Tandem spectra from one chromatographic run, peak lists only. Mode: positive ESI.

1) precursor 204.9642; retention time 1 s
190.9957	100
163.0025	42
84.9597	29
177.9545	16
144.9923	15
191.9733	11
176.9805	10
172.9865	10
98.9871	9
172.9449	9
186.9983	8
164.0414	8
190.9568	7
116.9975	7
186.9333	7
186.9654	6
192.9637	6
175.0027	6

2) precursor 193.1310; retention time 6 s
178.9519	100
165.0074	94
164.9798	81
135.0434	80
132.9715	76
84.9595	68
146.9674	59
160.9676	47
146.9960	46
100.9904	44
116.9741	40
183.0163	40
174.9905	38
179.9557	32
147.9650	27
150.9814	22
90.9476	22
128.9862	21

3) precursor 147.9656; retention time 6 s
84.9596	100
102.9701	17
111.0232	15
125.0026	12
121.0278	9
120.9805	4
97.0070	4

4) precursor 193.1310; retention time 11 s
165.0083	100
164.9807	77
178.9590	76
135.0441	71
132.9720	70
84.9597	66
146.9688	49
146.9976	48
100.9909	47
160.9674	43
174.9916	38
116.9749	36
183.0181	33
150.9784	33
179.9586	27
147.9672	25
90.9482	25
165.9770	23

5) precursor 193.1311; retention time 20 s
165.0079	100
164.9804	87
178.9592	77
132.9718	75
84.9596	74
135.0436	66
193.1288	61
146.9684	50
174.9915	49
100.9908	48
146.9975	45
183.0184	44
160.9641	41
116.9743	35
128.9861	29
136.9533	27
147.9667	26
90.9476	24

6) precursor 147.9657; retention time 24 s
84.9595	100
102.9700	19
111.0228	13
121.0280	9
125.0027	8
106.9917	7
120.9793	4

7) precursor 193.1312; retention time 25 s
165.0082	100
135.0439	80
132.9717	77
178.9580	77
84.9596	75
164.9829	69
193.1282	54
146.9676	52
116.9761	46
100.9916	45
160.9672	43
146.9960	41
174.9921	38
183.0187	34
150.9793	33
90.9478	28
179.9558	26
128.9861	25

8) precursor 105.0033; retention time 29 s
68.9822	100
86.9927	79
105.0032	25

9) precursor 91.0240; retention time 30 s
72.9370	100
70.9980	7
77.0083	6

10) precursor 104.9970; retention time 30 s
68.9821	100
86.9926	69

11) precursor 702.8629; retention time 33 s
226.9512	100
158.9640	47
90.9766	42
362.9261	29
430.9132	11
294.9386	7

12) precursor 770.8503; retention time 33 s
226.9513	100
158.9641	47
90.9766	40
362.9261	28
430.9134	18
294.9387	5

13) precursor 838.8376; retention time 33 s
226.9513	100
158.9641	48
90.9766	36
430.9135	31
362.9261	31
294.9388	7
498.9014	6

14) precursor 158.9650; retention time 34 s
90.9765	100
91.9799	92
92.9807	15

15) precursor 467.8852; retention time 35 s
283.0695	100
261.0879	39
207.9722	30
206.0556	14
164.9298	13
284.0712	12
285.0647	7
146.9806	7
299.0452	6
262.0915	6

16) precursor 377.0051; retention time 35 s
283.0695	100
261.0875	63
341.0284	10

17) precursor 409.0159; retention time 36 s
284.0724	100
283.0699	83
262.0894	39
261.0883	37
169.9860	30
164.9291	22
285.0669	10
315.0081	8
263.0859	8
311.9241	5

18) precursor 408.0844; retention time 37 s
283.0698	100
261.0879	42
169.9863	13
170.0576	11

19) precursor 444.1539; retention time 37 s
206.0550	100
146.9818	32
184.0728	16
86.0965	5
164.9268	5

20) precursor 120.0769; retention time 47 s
84.9596	100
102.9702	17
61.0398	10
102.0912	5

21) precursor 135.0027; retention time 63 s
84.9596	100
87.0997	16
102.9699	5

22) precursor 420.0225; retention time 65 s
287.9800	100
305.9907	61
420.0222	51
402.0138	16
154.9425	6
269.9713	6
384.0031	5
172.9524	4

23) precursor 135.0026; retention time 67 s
84.9595	100
102.9698	7
113.4990	5

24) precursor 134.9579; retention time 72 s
84.9597	100
102.9693	8
62.9114	5

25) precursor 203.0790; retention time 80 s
188.9998	100
186.0074	93
140.0019	86
158.0118	79
184.9701	65
185.9289	48
85.0284	38
84.9603	31
104.9635	29
174.9864	22
170.9912	19
185.0048	18
188.9208	16
167.9977	15
90.9474	14
122.9734	14
176.0245	13
130.9831	11

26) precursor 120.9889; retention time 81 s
84.9595	100
93.0446	21

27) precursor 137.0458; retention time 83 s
137.0455	100
90.9475	35
118.9430	23
74.9530	21
56.9427	8
88.9316	4

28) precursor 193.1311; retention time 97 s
165.0090	100
174.9911	99
132.9709	93
135.0438	87
178.9592	85
84.9596	79
164.9808	66
100.9909	48
146.9962	48
160.9676	42
183.0186	42
116.9759	38
193.1274	35
150.9787	32
146.9677	31
56.9649	27
90.9473	25
148.9639	24

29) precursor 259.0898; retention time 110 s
259.0885	100
129.0520	47
202.9109	22
227.9373	11
183.9091	10
230.9077	9
248.9384	7
244.8858	7
213.9232	6
84.9597	5
201.9205	5
220.9209	5
216.8923	4
240.9321	4
66.9300	3

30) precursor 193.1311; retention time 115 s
135.0439	100
165.0076	90
164.9803	70
132.9719	69
84.9597	68
178.9563	50
183.0183	49
146.9963	48
174.9911	44
146.9678	43
100.9912	41
116.9761	40
193.1277	39
178.9756	38
160.9637	35
150.9777	30
148.9645	23
128.9858	20

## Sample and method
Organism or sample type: Mus musculus
Instrument: Q Exactive HF
Study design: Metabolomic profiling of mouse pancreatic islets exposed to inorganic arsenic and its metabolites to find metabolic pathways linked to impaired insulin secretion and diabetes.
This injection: material: pancreatic islets
Dataset: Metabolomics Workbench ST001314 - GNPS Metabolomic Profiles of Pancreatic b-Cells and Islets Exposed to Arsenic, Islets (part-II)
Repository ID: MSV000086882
